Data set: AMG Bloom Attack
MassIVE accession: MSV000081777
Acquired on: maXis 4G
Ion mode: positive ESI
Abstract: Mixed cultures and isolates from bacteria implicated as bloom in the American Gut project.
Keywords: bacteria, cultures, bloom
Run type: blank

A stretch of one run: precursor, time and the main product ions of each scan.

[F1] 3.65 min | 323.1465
strong (>30%): 323.1455
medium (5-30%): 276.1375
weak (<5%): 86.0993 92.0597 129.0717 131.0844 132.0887 235.9997 262.0696 278.1425

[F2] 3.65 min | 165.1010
strong (>30%): 165.0989
medium (5-30%): 81.0571 84.9601 109.0659 119.0869 122.0796 135.0887 136.0987 137.0987 139.1167

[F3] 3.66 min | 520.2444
strong (>30%): 520.2458
medium (5-30%): 86.0949 119.0480 136.0759 221.1666 249.1594 326.0997 408.1363 463.7016 464.2055

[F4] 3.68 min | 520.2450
strong (>30%): 463.7021 520.2448
medium (5-30%): 86.0958 464.2059 464.7037
weak (<5%): 336.1520 348.2134 358.1376 363.1311 415.1622

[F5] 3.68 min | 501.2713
strong (>30%): 136.0759 383.2299
medium (5-30%): 119.0509 137.0781 155.0798 217.1342 229.1579 286.1805 384.2306 399.2070

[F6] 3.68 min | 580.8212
strong (>30%): 207.1500 235.1439
medium (5-30%): 86.0974 120.0798 179.1506 208.1441 236.1487 342.1806 344.1854 345.1885

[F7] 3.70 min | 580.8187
strong (>30%): 235.1431
medium (5-30%): 86.0959 120.0799 136.0777 179.1580 207.1497 227.1036 236.1467 324.1755 344.1807

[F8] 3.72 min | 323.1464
strong (>30%): 323.1461
medium (5-30%): 251.1252
weak (<5%): 98.9849 120.0811 194.0267 252.0899 269.1584 280.1921 285.2830 321.2287

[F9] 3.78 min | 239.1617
strong (>30%): 239.1626
medium (5-30%): 87.1003 110.0716 119.0561 137.0971 149.0101 174.0023 224.2847 225.0452 236.0339

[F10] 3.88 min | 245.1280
strong (>30%): 120.0796 143.0723 144.0814 198.1264 245.1313
medium (5-30%): 98.0585 154.0702 154.1202 170.0500 181.1007

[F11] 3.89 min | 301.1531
strong (>30%): 301.1530
medium (5-30%): 81.0689 139.0412 142.0653 157.0304 161.0249 198.0514 203.1228 226.0861 257.1794

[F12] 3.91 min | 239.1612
strong (>30%): 239.1602
medium (5-30%): 86.0946 99.0635 171.0127 195.1026 204.0448 225.1316 226.7935 228.1138 229.1132

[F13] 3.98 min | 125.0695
strong (>30%): 84.9575 125.0699
medium (5-30%): 79.0539 97.0705 102.9722 104.0120 114.0427 120.9820

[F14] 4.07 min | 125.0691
strong (>30%): 125.0699
medium (5-30%): 84.9566 106.9807 120.9719 122.0223

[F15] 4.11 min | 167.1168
strong (>30%): 167.1196
medium (5-30%): 84.9569 114.0235 120.0813 123.0857 133.0770 137.1021 139.1224 145.9900 150.0554

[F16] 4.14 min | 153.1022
strong (>30%): 153.1031
medium (5-30%): 110.0607 119.0660 123.0913 135.0905
weak (<5%): 91.0551 95.0600 125.1075 127.0168 130.9978

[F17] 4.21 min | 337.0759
strong (>30%): 337.0787
medium (5-30%): 110.0680 121.0160 171.1130 253.1393 265.1224 303.1342 304.8015 331.1120 335.2234

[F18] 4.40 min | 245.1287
strong (>30%): 245.1300
medium (5-30%): 93.0760 98.0585 120.0820 123.1124 136.9273 219.1100 224.0106 226.1773 243.1991

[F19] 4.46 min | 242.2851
strong (>30%): 242.2859
medium (5-30%): 85.1006
weak (<5%): 98.0444 99.1219 120.0756 125.0703 141.1687 153.9886 180.1118 209.0996

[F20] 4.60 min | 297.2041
strong (>30%): 297.2082
medium (5-30%): 81.0700 125.1316 170.0010 178.0899 211.1255 227.0021 235.1263 235.2892 238.0196

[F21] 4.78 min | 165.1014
strong (>30%): 125.9886 149.0616 165.0987
medium (5-30%): 84.9605 118.0267 120.0670 122.0825 123.0883 124.0874 143.0630

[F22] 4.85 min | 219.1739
strong (>30%): 219.1739
medium (5-30%): 163.1122 176.9592 189.1287 201.1026 203.1457
weak (<5%): 133.0623 177.1238 184.9301 188.9942

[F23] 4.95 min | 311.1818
strong (>30%): 311.1845
medium (5-30%): 110.0631 126.0522 130.0455 177.0182 200.9671 206.1129 238.7608 254.9979
weak (<5%): 76.9690

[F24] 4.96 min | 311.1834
strong (>30%): 311.1858
medium (5-30%): 100.0334 111.1149 127.0808 133.0631 254.1598 285.1100 303.1104 305.1018 309.1230

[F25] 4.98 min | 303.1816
strong (>30%): 237.0943 303.1799
medium (5-30%): 121.0105 138.0088 171.0093 175.0603 221.1066 259.0254 260.0566 279.9627

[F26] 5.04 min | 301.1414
strong (>30%): 301.1428
medium (5-30%): 84.0430 91.0552 121.0115 133.9529 247.1769 261.1125 268.0826 282.9274 299.2067

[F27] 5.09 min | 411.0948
strong (>30%): 411.0969
medium (5-30%): 197.1277 287.9731
weak (<5%): 169.0014 170.0791 217.9108 303.0432 340.0564 363.1706 375.9582

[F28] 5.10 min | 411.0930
strong (>30%): 411.0960
medium (5-30%): 82.0261 203.0526 213.1214 251.8599 274.0210 322.6622 335.0486 342.1929 378.0131

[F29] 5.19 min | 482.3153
strong (>30%): 283.2638 482.3117
medium (5-30%): 244.0733 284.2661 402.3583
weak (<5%): 97.1008 197.0852 237.0369 283.1206 309.8502

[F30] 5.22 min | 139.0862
strong (>30%): 139.0876
medium (5-30%): 109.0756 121.0741 122.0606
weak (<5%): 80.0478 94.0654 96.0662 122.0815 127.0294 137.0352

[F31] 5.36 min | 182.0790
strong (>30%): 182.0801
medium (5-30%): 100.0221 127.1221 142.9748 153.1422 160.0616 163.0903 164.0688 171.0807 179.0794

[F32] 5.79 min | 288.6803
strong (>30%): 110.0687 116.0681 223.1521 251.1516
medium (5-30%): 86.0931 105.0668 159.0801 176.1082 183.1525 211.1153

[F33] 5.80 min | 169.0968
strong (>30%): 169.0990
medium (5-30%): 98.0588 111.0819 117.0610 141.1083 148.0108 149.0102 151.0861 155.0404 166.0744

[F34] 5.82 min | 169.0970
strong (>30%): 169.0985
medium (5-30%): 84.9576 88.9503 98.0571 125.0763 129.0721 140.0934 150.0546 151.1557 154.0745

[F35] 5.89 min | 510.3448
strong (>30%): 311.2938 510.3491
medium (5-30%): 109.0994 312.2972 313.2975 430.3870
weak (<5%): 279.1043 294.9461 307.0588 314.3163

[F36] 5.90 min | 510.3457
strong (>30%): 311.2958 510.3468
medium (5-30%): 312.3010
weak (<5%): 200.0527 244.0874 245.1562 313.2946 327.0885 430.3871 431.3904

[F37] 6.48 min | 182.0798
strong (>30%): 182.0836
medium (5-30%): 79.0166 127.0663 137.1036 139.0880 140.0687 156.0634 158.9736 164.0705 168.0964

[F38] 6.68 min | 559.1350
strong (>30%): 559.1317
medium (5-30%): 227.0405 357.0705
weak (<5%): 223.0577 225.0594 301.0636 303.0017 373.0587 373.0988 374.0888

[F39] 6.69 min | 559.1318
strong (>30%): 559.1326
medium (5-30%): 225.0448
weak (<5%): 151.0247 226.0397 227.0401 287.0118 301.0571 358.0685 360.1891 373.0976

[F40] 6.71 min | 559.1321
strong (>30%): 559.1286
medium (5-30%): 126.0554 184.9772 223.0540 225.0614 240.0657 325.0704 326.6717 360.2008 433.0756

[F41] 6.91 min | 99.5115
strong (>30%): 88.0030 97.0104
medium (5-30%): 79.0172 83.9952 98.0052

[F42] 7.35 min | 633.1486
strong (>30%): 633.1514
medium (5-30%): 373.0945
weak (<5%): 223.0674 225.0450 225.0609 299.0626 355.0729 356.0753 357.0656 372.1020

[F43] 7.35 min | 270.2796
strong (>30%): 270.2808
medium (5-30%): 158.9746 252.2712
weak (<5%): 241.1486 251.1993

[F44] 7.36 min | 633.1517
strong (>30%): 633.1508
medium (5-30%): 223.0612 224.0627 225.0602 371.1070 373.0995
weak (<5%): 225.0402 226.0482 268.9922 355.0714

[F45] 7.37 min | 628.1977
strong (>30%): 223.0658 225.0443 285.0056 355.0716 356.0685 371.0980
medium (5-30%): 207.0339 281.0506 372.1087 429.0944

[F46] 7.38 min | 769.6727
strong (>30%): 197.0105 213.0041 229.0005 769.6741
medium (5-30%): 179.0004 180.9798 194.9957 198.9878 210.9893 214.9856

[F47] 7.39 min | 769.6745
strong (>30%): 197.0098 213.0066 769.6727
medium (5-30%): 180.9813 194.9946 196.9775 210.9926 214.9867 229.0021 247.0136

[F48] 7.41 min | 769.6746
strong (>30%): 197.0105 229.0014 769.6760
medium (5-30%): 179.0021 180.9805 194.9964 198.9907 213.0071 214.9874 247.0091

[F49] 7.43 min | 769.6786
strong (>30%): 197.0116 213.0063 769.6782
medium (5-30%): 164.9889 179.0007 180.9807 194.9977 198.9886 214.9876 229.0029

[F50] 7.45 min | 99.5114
strong (>30%): 88.0029 97.0079
medium (5-30%): 86.9312 88.0873 89.0050 92.9485

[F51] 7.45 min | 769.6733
strong (>30%): 213.0049 229.0006 769.6736
medium (5-30%): 179.0009 180.9808 194.9936 197.0119 198.9884 214.9860 217.0018

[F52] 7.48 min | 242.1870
strong (>30%): 141.1005 225.1599 242.1883
medium (5-30%): 84.0811 112.0736 113.1052 115.0379 129.1075 181.0975 197.1634

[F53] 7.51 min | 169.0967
strong (>30%): 169.0982
medium (5-30%): 98.0592 137.1102 141.1015 143.0790 148.9587

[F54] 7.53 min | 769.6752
strong (>30%): 179.0010 194.9964 197.0095 213.0064 214.9862 229.0001 769.6735
medium (5-30%): 180.9777 198.0118 210.9919

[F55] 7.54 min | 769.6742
strong (>30%): 194.9951 197.0105 198.9903 213.0069 214.9879 229.0016 769.6724
medium (5-30%): 178.9988 180.9804 210.9902

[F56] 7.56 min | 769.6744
strong (>30%): 194.9963 197.0118 213.0058 214.9843 228.9999 769.6743
medium (5-30%): 164.9854 179.0015 196.9760 198.9909

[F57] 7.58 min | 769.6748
strong (>30%): 213.0060 769.6771
medium (5-30%): 179.0005 194.9963 196.9743 197.0108 198.9902 210.9902 214.9864 229.0035

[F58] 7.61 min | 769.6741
strong (>30%): 194.9959 197.0102 213.0062 229.0013 769.6724
medium (5-30%): 179.0016 180.9792 198.9914 214.9875 247.0121

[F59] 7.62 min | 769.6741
strong (>30%): 769.6733
medium (5-30%): 179.0000 180.9814 194.9968 197.0115 198.9896 210.9927 213.0047 229.0016 247.0127

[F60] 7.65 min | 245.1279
strong (>30%): 124.0833 245.1301
medium (5-30%): 98.0595 120.0779 121.0831 156.0765 163.1502 181.0959 208.0224 226.0682

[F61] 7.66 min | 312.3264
strong (>30%): 312.3278
medium (5-30%): 114.0917 115.9592 120.0756 156.0108 193.1920 252.2019 279.2178 287.1715 310.3174

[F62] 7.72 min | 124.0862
strong (>30%): 124.0885
medium (5-30%): 80.0495 97.0794 106.0721
weak (<5%): 96.0795 101.9492

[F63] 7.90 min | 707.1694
strong (>30%): 707.1698
medium (5-30%): 225.0396 355.0661 356.0692 357.0647 371.1032 372.1006 373.1010 431.0885
weak (<5%): 297.0759

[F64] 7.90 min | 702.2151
strong (>30%): 223.0635 225.0400 285.0150 299.0627 355.0689 371.1051 372.1024 445.1131
medium (5-30%): 224.0621 297.0815

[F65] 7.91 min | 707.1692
strong (>30%): 707.1685
medium (5-30%): 223.0608 225.0441 299.0663 355.0690 357.0730 371.1031 372.0995 373.0983
weak (<5%): 356.0685

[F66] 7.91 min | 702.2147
strong (>30%): 225.0419 285.0080 297.0836 299.0616 355.0679 357.0685 359.0283 371.1031 372.1030 429.0876

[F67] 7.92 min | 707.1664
strong (>30%): 707.1685
medium (5-30%): 223.0624 224.0598 225.0416 266.9977 285.0034 371.1024 373.1003 374.1008
weak (<5%): 355.0770

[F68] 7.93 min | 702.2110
strong (>30%): 225.0428 285.0123 297.0822 299.0622 355.0666 359.0323 371.1023 429.0869
medium (5-30%): 223.0667 445.1191

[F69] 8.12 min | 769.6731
strong (>30%): 769.6730
medium (5-30%): 164.9839 179.0014 180.9786 194.9954 197.0111 198.9898 213.0047 214.9853 229.0018

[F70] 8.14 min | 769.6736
strong (>30%): 769.6745
medium (5-30%): 178.9989 180.9794 194.9960 197.0108 198.9914 210.9911 213.0053 214.9854 229.0019

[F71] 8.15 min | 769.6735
strong (>30%): 197.0108 769.6738
medium (5-30%): 178.9997 194.9944 196.9773 198.9910 210.9908 213.0067 214.9849 229.0012

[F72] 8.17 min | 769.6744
strong (>30%): 769.6740
medium (5-30%): 179.0006 180.9794 194.9947 197.0102 198.9911 210.9907 213.0064 214.9860 229.0013

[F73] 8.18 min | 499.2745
strong (>30%): 499.2709
medium (5-30%): 136.0750 171.0191 203.0821 299.1844 315.7397 371.3787
weak (<5%): 201.1279 203.1025 366.1469

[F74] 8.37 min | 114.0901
strong (>30%): 114.0907
medium (5-30%): 86.0958 99.0071

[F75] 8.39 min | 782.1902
strong (>30%): 782.1872
medium (5-30%): 223.0653 225.0448 299.0643 301.0610 355.0749 357.0718 372.1046 373.1044 446.1221

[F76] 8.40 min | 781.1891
strong (>30%): 781.1910
medium (5-30%): 225.0517 299.0617 300.0621 355.0672 357.0688 371.1017 372.1022 373.0968 447.1171

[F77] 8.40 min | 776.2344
strong (>30%): 225.0407 285.0103 299.0618 355.0704 359.0290 371.1034 772.6694
medium (5-30%): 223.0623 297.0837 445.1205

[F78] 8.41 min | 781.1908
strong (>30%): 223.0645 299.0633 371.0983 373.0979 781.1868
medium (5-30%): 167.0573 285.0076 355.0760 372.1038 429.0966

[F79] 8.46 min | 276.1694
strong (>30%): 259.1436 274.2723
medium (5-30%): 120.0785 177.0696 184.1130 187.0875 212.1184 229.0857 230.0963 256.2685

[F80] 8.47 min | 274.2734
strong (>30%): 88.0748 175.0851 179.0540 228.1616 231.1463 248.1071 256.2623 259.1100 259.1456 272.1178

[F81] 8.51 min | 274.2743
strong (>30%): 274.2756
medium (5-30%): 84.0821 88.0737 129.1086 146.0948 159.0505 185.0801 231.1152 231.1410 256.2729

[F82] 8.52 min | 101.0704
strong (>30%): 101.0697
medium (5-30%): 98.5055

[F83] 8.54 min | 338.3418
strong (>30%): 338.3439
medium (5-30%): 85.1018 113.0923 129.0970 154.0663 205.1240 235.1035 243.1826 291.1729 336.1895

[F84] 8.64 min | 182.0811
strong (>30%): 182.0822
medium (5-30%): 140.0678 153.1371 155.1181 164.0716 165.0717
weak (<5%): 82.0612 111.0466 123.0813 154.0572

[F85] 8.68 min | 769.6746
strong (>30%): 769.6733
medium (5-30%): 179.0010 180.9801 194.9953 196.9769 197.0109 198.9910 213.0064 214.9862 229.0022

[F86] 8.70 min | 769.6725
strong (>30%): 769.6732
medium (5-30%): 164.9854 179.0000 180.9794 194.9953 197.0117 198.9910 213.0053 214.9858 229.0003

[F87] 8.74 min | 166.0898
strong (>30%): 120.0801 124.0866
medium (5-30%): 121.0820 122.0822 130.0738 137.1014 138.0941 139.1245 148.0857
weak (<5%): 95.0626

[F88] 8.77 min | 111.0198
strong (>30%): 88.0035 89.0004 97.0084 106.0140
medium (5-30%): 87.0039 95.0158 97.0627 107.0117 109.0181
weak (<5%): 98.0018

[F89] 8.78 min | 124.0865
strong (>30%): 124.0866
weak (<5%): 106.0703

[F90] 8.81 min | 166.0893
strong (>30%): 120.0802
medium (5-30%): 83.0560 123.0903 124.0873 131.0561 166.0915
weak (<5%): 93.0398 138.0757 139.1196 147.1022

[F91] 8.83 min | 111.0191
strong (>30%): 88.0031 97.0082 106.0128
medium (5-30%): 89.0045 109.0220

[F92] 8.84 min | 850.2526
strong (>30%): 225.0447 285.0104 299.0605 355.0697 371.1014 445.1171
medium (5-30%): 223.0623 281.0525 300.0602 429.0891

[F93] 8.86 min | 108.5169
strong (>30%): 82.0527 88.0028

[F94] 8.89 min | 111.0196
strong (>30%): 88.0040 97.0080 106.0140
medium (5-30%): 84.9943 97.9852 100.0121 107.0068 109.0147
weak (<5%): 89.0021 98.0046

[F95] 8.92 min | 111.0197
strong (>30%): 88.0027 97.0082 98.0075 106.0143
medium (5-30%): 87.0044 89.0018 108.0081 109.0210
weak (<5%): 95.9492

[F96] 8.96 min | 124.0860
strong (>30%): 124.0869
medium (5-30%): 123.0897 123.9637
weak (<5%): 123.1241 123.9390 124.0367

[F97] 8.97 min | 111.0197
strong (>30%): 97.0076 106.0159
medium (5-30%): 79.9967 80.9946 87.0031 88.0031
weak (<5%): 102.9433

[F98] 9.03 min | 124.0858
strong (>30%): 124.0860
weak (<5%): 83.0597

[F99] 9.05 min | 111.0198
strong (>30%): 97.0085 106.0143
medium (5-30%): 78.9940 88.0023 89.0048 98.0076 99.0068 103.0427 107.0148 108.9035

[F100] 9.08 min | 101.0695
strong (>30%): 101.0702
medium (5-30%): 100.0785 100.9263 101.1016

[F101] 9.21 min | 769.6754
strong (>30%): 769.6752
medium (5-30%): 164.9850 179.0015 180.9799 194.9955 197.0103 198.9915 213.0061 214.9863 229.0014

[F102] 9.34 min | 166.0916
strong (>30%): 120.0799 124.0885 166.0954
medium (5-30%): 95.0592 97.0750 121.0791 125.0834 135.0919 145.0633 147.0900

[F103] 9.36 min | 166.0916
strong (>30%): 95.0610 120.0799 124.0852 166.0952
medium (5-30%): 121.0841 122.0748 125.0822 125.1057 148.0869 149.0767

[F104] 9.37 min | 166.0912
strong (>30%): 120.0789 124.0855 125.0912
medium (5-30%): 79.0488 84.0419 121.0887 122.0858 125.0688 131.0480 137.1069

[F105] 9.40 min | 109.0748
strong (>30%): 109.0734
medium (5-30%): 82.0564 83.0598 88.0033 88.0694 88.0843 96.0048 97.0084 106.0107

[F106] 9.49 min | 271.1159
strong (>30%): 271.1164
medium (5-30%): 128.1156 138.1289 154.0796 158.1853 180.1008 183.1450 184.0868 245.0512

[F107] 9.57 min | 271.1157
strong (>30%): 271.1146
medium (5-30%): 159.1169 166.0469 184.0577 185.1566 211.1290 211.1714 226.1300 230.2286 231.1270

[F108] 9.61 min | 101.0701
strong (>30%): 101.0697
medium (5-30%): 100.0786
weak (<5%): 100.9735

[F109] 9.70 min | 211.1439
strong (>30%): 211.1453
medium (5-30%): 86.0987 98.0564 108.0935 114.0906 135.1176 169.0714 175.0896 179.1011 195.1306

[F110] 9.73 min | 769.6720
strong (>30%): 769.6756
medium (5-30%): 164.9845 179.0027 180.9793 194.9974 197.0110 198.9881 213.0064 214.9865 229.0018

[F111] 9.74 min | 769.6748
strong (>30%): 769.6756
medium (5-30%): 179.0010 180.9798 194.9947 197.0107 198.9892 213.0056 214.9863 229.0015 247.0129

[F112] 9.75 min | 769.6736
strong (>30%): 769.6751
medium (5-30%): 178.9997 180.9796 194.9949 196.9747 197.0108 198.9896 213.0052 214.9846 229.0007

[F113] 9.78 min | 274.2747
strong (>30%): 274.2779
medium (5-30%): 88.0727

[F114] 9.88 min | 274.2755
strong (>30%): 274.2760
medium (5-30%): 88.0761 102.0930 120.0622 120.0781 160.0859 166.1268 189.0711 202.0601 203.0894

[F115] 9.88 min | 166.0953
strong (>30%): 120.0762 124.0887 166.0955
medium (5-30%): 81.0688 95.0627 95.0834 122.0785 123.0931 125.0909 136.9597

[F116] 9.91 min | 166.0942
strong (>30%): 120.0793 124.0862 166.0954
medium (5-30%): 95.0622 107.0596 125.0803 134.0867 149.0836 150.0827 152.0903

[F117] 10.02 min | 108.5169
strong (>30%): 88.0050 97.0086 100.0131 106.0136 107.0116
medium (5-30%): 77.9956 95.9530 98.9388 105.9312 106.1001

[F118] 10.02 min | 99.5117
strong (>30%): 97.0087
medium (5-30%): 88.0043 98.0064
weak (<5%): 78.9988 88.9999
